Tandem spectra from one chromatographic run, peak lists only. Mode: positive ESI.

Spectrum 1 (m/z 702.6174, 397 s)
LOW (0-10%): 365.006 161.062 698.684 178.050 271.163 163.014 227.148 397.855
MID (10-40%): 221.058 177.047 133.038 309.084 687.267 503.126 265.070 315.177
HIGH (40-100%): 685.263 686.267

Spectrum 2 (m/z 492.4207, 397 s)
LOW (0-10%): 490.150 239.063 254.049 102.030 188.040 475.672 298.068
MID (10-40%): 486.652 484.683 133.038 395.086 489.189 384.096 487.155 393.112
HIGH (40-100%): 483.678 484.180 486.157

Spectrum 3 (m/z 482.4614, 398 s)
LOW (0-10%): 384.093 467.218 243.065 199.053 450.119 111.074 463.192 151.041 195.051
MID (10-40%): 133.038 177.049 466.216 284.075 221.059 265.070 315.179
HIGH (40-100%): 465.213 283.076

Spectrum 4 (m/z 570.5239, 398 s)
LOW (0-10%): 555.239 221.059 372.099 465.215 265.070 183.147 283.075 309.080 222.059 327.085 227.156
MID (10-40%): 371.097 554.237 133.038 177.049 315.178 271.166
HIGH (40-100%): 553.234

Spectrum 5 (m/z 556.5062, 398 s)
LOW (0-10%): 117.048 315.180 265.066 178.055 451.199 554.247 372.101 199.057 271.172 450.115
MID (10-40%): 177.049 133.039 540.226 371.096 257.157 221.061 553.232
HIGH (40-100%): 539.225

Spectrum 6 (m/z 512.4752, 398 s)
LOW (0-10%): 213.144 301.165 406.105 169.136 265.068 407.186 451.206 497.215 509.227 505.683
MID (10-40%): 133.039 496.216 327.085 177.050 257.158 221.059 328.090
HIGH (40-100%): 495.212

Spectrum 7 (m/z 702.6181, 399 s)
LOW (0-10%): 687.272 117.046 336.988 134.041 642.251 504.126
MID (10-40%): 686.271 133.039 177.049 271.169 221.064 365.002 265.072 309.080 353.093 315.174 503.131
HIGH (40-100%): 685.267

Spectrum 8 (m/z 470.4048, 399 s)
LOW (0-10%): 283.074 463.175 453.163 371.104 127.102 298.059 301.163
MID (10-40%): 462.172 373.078 452.207 133.039 464.652 462.676 362.092
HIGH (40-100%): 468.224 461.672 451.203 464.149

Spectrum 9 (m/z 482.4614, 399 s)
LOW (0-10%): 177.112 467.383 221.138 284.179 271.263 315.290 239.145 127.148 377.331 227.236 265.168 141.163 285.177 134.089
MID (10-40%): 283.175 466.381 133.085
HIGH (40-100%): 465.378

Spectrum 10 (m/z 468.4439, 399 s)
LOW (0-10%): 407.339 257.248 113.131 301.277 213.218 466.382 302.279 243.151 239.148 265.163 453.372
MID (10-40%): 133.086 177.113 452.366 362.224 221.139
HIGH (40-100%): 451.362 283.176

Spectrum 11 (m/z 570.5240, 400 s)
LOW (0-10%): 315.290 271.265 372.233 183.211 555.438 327.200 353.216 316.292 283.180 309.190 127.148 272.265
MID (10-40%): 371.228 554.434 177.111 221.137 133.085
HIGH (40-100%): 553.431

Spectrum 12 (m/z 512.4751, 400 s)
MID (10-40%): 177.110 509.402 221.135 414.760 505.863 301.274 496.388 309.191 510.412 283.173 406.747 134.088 415.264 257.250 316.293
HIGH (40-100%): 495.391 133.087 327.202

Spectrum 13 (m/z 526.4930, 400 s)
LOW (0-10%): 511.413 328.205 271.264 283.175 183.211 309.186 239.151 127.148 227.236 329.210 141.163
MID (10-40%): 510.409 177.112 133.086 221.139 315.288
HIGH (40-100%): 509.404 327.200

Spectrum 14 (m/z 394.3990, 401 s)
LOW (0-10%): 127.147 271.261 379.335 272.274 183.207 174.070 296.184 119.086 124.083 195.072 371.227 107.069
MID (10-40%): 378.328 177.113 196.127 133.087
HIGH (40-100%): 377.326 195.123

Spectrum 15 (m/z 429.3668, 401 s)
MID (10-40%): 155.098 199.127 127.148 111.118 415.260 102.067 188.104 144.080 233.135 318.189 327.207 329.687
HIGH (40-100%): 133.086 166.090 177.111 329.189 145.016 221.139

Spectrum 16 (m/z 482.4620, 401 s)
LOW (0-10%): 284.179 221.137 183.210 271.263 467.383 195.120 315.290 265.166 421.351 127.147 285.179 239.149 468.392
MID (10-40%): 466.382 133.086 177.112
HIGH (40-100%): 465.379 283.176

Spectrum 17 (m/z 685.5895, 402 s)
MID (10-40%): 271.262 117.092 183.207 309.189 316.290 399.259 641.495 327.196 371.225 178.116 205.148 223.160
HIGH (40-100%): 177.113 503.306 133.086 221.139 315.289 265.165

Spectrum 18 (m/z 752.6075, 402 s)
MID (10-40%): 731.548 749.436 750.565 749.475 243.119 287.147 589.595
HIGH (40-100%): 748.570 749.571

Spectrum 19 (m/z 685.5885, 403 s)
MID (10-40%): 161.115 353.215 309.191 504.312 227.235 272.264 219.123 359.310 641.481 355.228
HIGH (40-100%): 133.086 177.112 503.302 271.265 221.137 183.208 315.291 265.164

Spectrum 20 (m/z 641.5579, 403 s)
MID (10-40%): 265.164 371.232 326.205 271.262 309.190 353.215 117.091 359.323 597.460 460.283
HIGH (40-100%): 325.198 459.281 133.086 177.112 337.106 221.137 338.108 315.290

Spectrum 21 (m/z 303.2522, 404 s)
LOW (0-10%): 117.017 191.093 224.122 111.078 147.089 262.050 259.123 202.147
MID (10-40%): 201.150 146.089
HIGH (40-100%): 145.085

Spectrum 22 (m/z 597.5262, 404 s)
LOW (0-10%): 553.429 222.141
MID (10-40%): 315.289 221.138 265.167 271.263 183.210 371.232 227.234 416.253 283.174 309.187 417.263 397.237 327.200
HIGH (40-100%): 415.254 133.085 177.112

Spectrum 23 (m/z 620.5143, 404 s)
HIGH (40-100%): 617.494 133.086 615.926 616.489 199.094

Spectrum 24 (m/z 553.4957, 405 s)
LOW (0-10%): 178.116 227.238 117.090 239.150 222.141 328.200 175.094
MID (10-40%): 271.262 221.138 372.229 183.210 315.286 265.166 283.173 327.203
HIGH (40-100%): 133.086 371.227 177.113

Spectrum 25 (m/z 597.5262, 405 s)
LOW (0-10%): 117.091
MID (10-40%): 315.289 271.262 416.256 309.191 265.163 371.226 178.118 161.119 222.146 131.070 353.221 327.203 183.210
HIGH (40-100%): 415.253 133.086 177.114 221.138

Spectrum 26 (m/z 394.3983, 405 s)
LOW (0-10%): 177.111 151.093 183.213 128.151 107.069 113.132 379.329 221.138 311.250 301.127 345.165 141.162 99.047
MID (10-40%): 378.331 196.126 133.085
HIGH (40-100%): 195.124 377.326

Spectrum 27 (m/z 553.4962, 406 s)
LOW (0-10%): 283.179 227.239 184.218 373.230 509.411 328.206
MID (10-40%): 183.211 265.164 271.264 372.233 315.291 465.379 327.204 178.113
HIGH (40-100%): 371.229 133.086 177.112 221.139

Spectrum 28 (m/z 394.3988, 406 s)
LOW (0-10%): 133.086 177.111 151.096 127.147 125.130 107.070 183.211 184.214 199.128 296.688 379.336 230.151 134.089 303.159
MID (10-40%): 196.125 378.330
HIGH (40-100%): 195.123 377.326

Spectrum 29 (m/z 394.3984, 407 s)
LOW (0-10%): 196.126 177.112 151.096 127.147 197.129 183.211 379.332 271.267 89.058 113.132
MID (10-40%): 133.086 378.331
HIGH (40-100%): 195.123 377.326

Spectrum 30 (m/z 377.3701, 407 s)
LOW (0-10%): 113.136 134.089 125.130 127.145 107.071 237.141 285.142 371.208 183.211 111.120 100.027 227.262 263.956
MID (10-40%): 133.086 151.096 177.112 196.127
HIGH (40-100%): 195.122

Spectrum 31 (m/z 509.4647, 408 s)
LOW (0-10%): 239.147 271.262 309.189 141.164 134.089 227.236 184.219 272.262 506.332 161.120
MID (10-40%): 183.211 221.139 283.176 328.203 315.292
HIGH (40-100%): 327.201 133.086 177.111

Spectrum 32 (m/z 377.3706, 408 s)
LOW (0-10%): 177.111 183.210 151.096 113.132 127.147 134.088 197.128 107.067 178.115 141.162 205.158 244.118 333.300 369.356 111.118
MID (10-40%): 133.086 196.126
HIGH (40-100%): 195.123

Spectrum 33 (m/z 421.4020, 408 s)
LOW (0-10%): 221.138 195.124 151.096 127.149 183.211 134.088 113.133 315.287 241.154 181.196 265.246 107.071 178.118 399.807
MID (10-40%): 240.153 177.113
HIGH (40-100%): 239.150 133.086

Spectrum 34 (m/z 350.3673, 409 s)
LOW (0-10%): 152.099 107.069 183.211 334.303 127.147 177.108 230.142 154.850 271.267 272.264 221.073 127.167 329.687 169.047 292.063
MID (10-40%): 333.300 133.086
HIGH (40-100%): 151.097

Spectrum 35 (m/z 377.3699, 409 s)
LOW (0-10%): 196.127 183.212 151.096 134.088 107.072 178.117 113.134 227.237 271.258 111.116 347.203 127.145 141.162 375.210 208.144
MID (10-40%): 133.086 177.114
HIGH (40-100%): 195.123

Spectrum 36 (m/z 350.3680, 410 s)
LOW (0-10%): 153.100 127.148 145.104 205.072 227.244 113.133 124.990 229.193 284.166 341.189 108.073 125.137 150.158
MID (10-40%): 333.302 152.100 133.086 334.305
HIGH (40-100%): 151.096

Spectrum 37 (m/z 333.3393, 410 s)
LOW (0-10%): 114.142 151.002 271.262 289.212 300.696 144.095 150.063 196.959 207.099 288.699 268.856 134.089 331.194
MID (10-40%): 105.033 133.085 107.071
HIGH (40-100%): 149.060 151.096

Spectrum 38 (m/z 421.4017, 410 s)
LOW (0-10%): 183.208 127.150 195.119 151.097 152.098 337.104 221.140 230.145 384.261 227.234 105.035 184.206 238.067 97.101
MID (10-40%): 177.111 240.150
HIGH (40-100%): 239.150 133.086

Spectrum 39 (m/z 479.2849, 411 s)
LOW (0-10%): 239.149 265.165 221.140 284.179 227.238 271.265 191.179 429.785 315.299 222.975 377.329
MID (10-40%): 177.114 133.087 183.210 195.122 466.382
HIGH (40-100%): 465.376 283.176

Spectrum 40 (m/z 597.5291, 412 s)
MID (10-40%): 315.290 416.256 271.265 134.090 353.217 417.257 227.236 327.200 309.190 222.139 397.236 117.090
HIGH (40-100%): 177.112 133.087 415.255 183.210 221.138 265.164

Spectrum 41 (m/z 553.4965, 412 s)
LOW (0-10%): 316.295 179.126 509.403
MID (10-40%): 221.139 183.210 372.226 315.292 227.232 265.167 283.174 271.262 309.186 178.113 327.205 135.103
HIGH (40-100%): 371.227 133.086 177.112

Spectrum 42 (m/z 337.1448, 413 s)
HIGH (40-100%): 107.910 295.218 150.987 285.088 277.161 335.220

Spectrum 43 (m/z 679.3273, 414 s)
LOW (0-10%): 435.324 368.135 367.146 364.026 481.353 420.385 641.437 347.081 435.405 663.437 245.138 279.154 325.272
MID (10-40%): 366.139 338.106 677.475
HIGH (40-100%): 365.136 337.105

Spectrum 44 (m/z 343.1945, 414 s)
LOW (0-10%): 106.040 217.144 268.019 121.102 247.125 138.131 211.167 274.193 322.199 88.966 300.182 311.220 340.214 132.979
MID (10-40%): 340.722 164.082
HIGH (40-100%): 163.076 105.034

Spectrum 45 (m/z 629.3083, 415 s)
HIGH (40-100%): 189.060 327.265 127.050 227.124 365.237 371.250 512.225 163.073 183.104 311.237 337.094 259.148 360.250 450.342 612.449 147.116 338.079 602.293

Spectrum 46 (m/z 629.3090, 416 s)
MID (10-40%): 221.123
HIGH (40-100%): 627.460 611.475 428.357 355.285 435.334 165.091 235.170 157.110 446.364 626.377 156.102 163.079 188.147 331.288 429.232 457.735 491.248

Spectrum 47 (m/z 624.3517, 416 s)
LOW (0-10%): 620.432 293.857 607.278 141.108 165.125 231.139 151.094
MID (10-40%): 105.033 221.117 427.362 311.250 428.356 337.102 427.170 445.372 621.441 369.137
HIGH (40-100%): 163.075

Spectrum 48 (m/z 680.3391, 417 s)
LOW (0-10%): 677.483 367.137 355.281 339.106 235.183 661.918 678.423 183.206 226.136 240.136 292.257 341.218 541.374 585.975
MID (10-40%): 366.137 338.108
HIGH (40-100%): 365.136 337.105

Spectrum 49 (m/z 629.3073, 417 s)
MID (10-40%): 124.083 173.114 586.317 430.181 198.058 337.075 443.360 470.336 611.418 275.205 552.272 165.091
HIGH (40-100%): 163.074 261.112 613.456 337.108 429.189 427.356

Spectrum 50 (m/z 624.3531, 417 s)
LOW (0-10%): 221.117 261.113 427.175 164.079 386.179 426.362 409.241 621.398 107.081
MID (10-40%): 337.107 621.447 369.126 106.036 338.106 222.123 427.354
HIGH (40-100%): 163.075 105.034

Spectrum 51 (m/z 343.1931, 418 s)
LOW (0-10%): 341.216 151.068 91.056 149.042 155.055 214.064 149.059 199.038 291.204 291.157 306.293 106.978 209.181 185.024 271.138
MID (10-40%): 105.035 164.078
HIGH (40-100%): 163.075

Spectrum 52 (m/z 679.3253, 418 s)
LOW (0-10%): 677.459 335.412 147.120 266.131 498.352 624.451 206.133 217.202 355.272 389.259 292.233 562.241 107.081
MID (10-40%): 366.142 338.107 339.110
HIGH (40-100%): 365.135 337.103

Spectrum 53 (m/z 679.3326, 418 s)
LOW (0-10%): 97.101 367.140 255.144 309.185 286.181 311.258 495.196 233.076 413.172 177.111 365.062 660.354 117.092 339.107
MID (10-40%): 366.141 338.111
HIGH (40-100%): 365.136 337.106

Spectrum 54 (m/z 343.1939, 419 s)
LOW (0-10%): 165.084 220.104 105.070 106.035 286.133 95.086 319.677 283.198 185.021 277.118 147.094 300.268 109.024 291.207
MID (10-40%): 105.034 164.078
HIGH (40-100%): 163.075

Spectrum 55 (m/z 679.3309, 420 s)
LOW (0-10%): 675.484 367.162 675.974 188.100 677.484 670.454 663.446 666.963 221.139 232.125 321.168 659.429 668.482 195.094
MID (10-40%): 366.138 338.106
HIGH (40-100%): 365.137 337.106

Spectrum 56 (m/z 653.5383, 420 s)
LOW (0-10%): 133.089 339.112 645.447 644.946 102.066 221.139 365.137 647.951 645.261 270.211 635.445 176.946 269.169 379.217 108.905 360.189
MID (10-40%): 338.108
HIGH (40-100%): 337.105

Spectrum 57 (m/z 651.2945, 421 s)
LOW (0-10%): 339.111 644.950 645.445 329.306 637.441 646.441 330.232 230.154 276.162 349.768 418.243 102.069 327.773 350.271 505.403 105.032
MID (10-40%): 338.107
HIGH (40-100%): 337.105

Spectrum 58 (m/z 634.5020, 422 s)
LOW (0-10%): 333.196 377.215 509.206 262.108 592.641
MID (10-40%): 631.951 632.954 102.068 337.107 631.242 133.088 471.311 622.932 410.124 175.097 623.434
HIGH (40-100%): 631.448 632.451

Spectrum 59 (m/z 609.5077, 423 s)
MID (10-40%): 447.376 164.076 221.119 255.214 134.091 133.082 427.163 177.110 600.920 429.372 430.369 457.312 295.690
HIGH (40-100%): 395.367 105.032 396.373 601.413 163.075

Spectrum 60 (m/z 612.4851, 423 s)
LOW (0-10%): 395.007 177.111 609.683 124.083 331.704
MID (10-40%): 610.935 396.372 600.919 601.420 603.395 163.075 337.118 419.228 582.414
HIGH (40-100%): 609.939 609.439 610.434 395.368

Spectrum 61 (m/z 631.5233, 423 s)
LOW (0-10%): 410.128 411.140 262.119 508.204 377.210 387.217 623.426 612.465 385.158 509.205 629.385 320.139 551.315 163.077
MID (10-40%): 409.127 261.109 507.197
HIGH (40-100%): 629.235

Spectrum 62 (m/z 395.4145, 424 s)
MID (10-40%): 105.070 145.100 159.120 133.086 196.125 255.208 213.164 131.084 157.099 378.333 123.119 125.129 177.112 115.052 147.117 121.100
HIGH (40-100%): 195.123 377.326

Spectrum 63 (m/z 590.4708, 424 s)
MID (10-40%): 579.414 337.108 338.116 588.925 133.087 581.395 221.135 578.916 587.364 445.373 525.285 579.930 249.107 333.178 480.801
HIGH (40-100%): 587.923 587.420 588.427

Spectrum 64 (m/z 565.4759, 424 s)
MID (10-40%): 133.086 560.379 295.686 285.283 559.885 563.372 146.104 251.177 337.099 287.147 333.185 317.700 458.796 89.060
HIGH (40-100%): 556.894 557.395 559.379 557.901

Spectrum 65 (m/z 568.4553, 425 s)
LOW (0-10%): 375.191 559.882 221.141 539.497 144.069 222.138 306.241 102.067
MID (10-40%): 556.900 133.085 559.375 566.905 566.644 557.895
HIGH (40-100%): 565.412 565.911 557.394 566.414

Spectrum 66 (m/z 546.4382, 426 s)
LOW (0-10%): 377.222 289.166 538.375 443.302 536.385 177.109 243.148 419.224
MID (10-40%): 544.396 535.384 537.359 133.085 535.885 537.863 337.104
HIGH (40-100%): 543.394 543.897 534.884

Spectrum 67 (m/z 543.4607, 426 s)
LOW (0-10%): 254.144 328.251 243.146 349.812 285.275 333.186 507.499 439.257
MID (10-40%): 537.863 177.110 133.087 436.774 538.361 541.455
HIGH (40-100%): 534.882 535.386 535.886 537.362

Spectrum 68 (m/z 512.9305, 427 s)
MID (10-40%): 471.311 370.239 282.178 501.958 177.111 328.255 504.855
HIGH (40-100%): 133.086 414.770 504.356 406.243 349.767 131.069 265.163 221.140 510.345 189.166 229.208

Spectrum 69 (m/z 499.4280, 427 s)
LOW (0-10%): 393.246 333.192 492.357 134.090 177.114 261.108 305.747 392.747 117.090 494.340 241.253
MID (10-40%): 493.839 133.086 491.862 329.305
HIGH (40-100%): 490.857 491.359 493.336

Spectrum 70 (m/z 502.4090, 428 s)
LOW (0-10%): 265.167
MID (10-40%): 500.369 491.862 500.877 494.338 177.109 133.085 285.278 377.213 221.138 333.195 384.237
HIGH (40-100%): 499.371 491.359 490.859 499.873 493.338 493.837

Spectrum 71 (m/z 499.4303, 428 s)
LOW (0-10%): 392.744 494.335 177.110 197.224 482.841 243.146 211.124 320.189 241.257 492.364 124.079
MID (10-40%): 493.839 491.859 133.084 261.106
HIGH (40-100%): 490.856 491.360 493.334

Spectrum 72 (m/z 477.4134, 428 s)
LOW (0-10%): 373.213 460.334 243.143 232.128 295.686 124.083 177.111 458.314 144.079
MID (10-40%): 469.843 370.737 471.825 133.084 362.221 472.330
HIGH (40-100%): 468.845 471.321 469.346

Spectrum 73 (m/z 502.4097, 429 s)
MID (10-40%): 493.837 491.859 177.112 500.874 492.362 395.225 494.339 221.139 308.225 243.151 254.142 392.748
HIGH (40-100%): 499.369 490.857 493.333 491.358 499.869 500.373

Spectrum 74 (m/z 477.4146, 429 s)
LOW (0-10%): 460.328 285.277 221.138 362.224 177.112 254.140 373.209 371.742 265.167 373.712
MID (10-40%): 471.823 469.847 133.087 370.734 472.324
HIGH (40-100%): 468.845 469.346 471.322

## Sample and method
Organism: Homo sapiens
Acquired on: maXis
Material: skin swab
Dataset: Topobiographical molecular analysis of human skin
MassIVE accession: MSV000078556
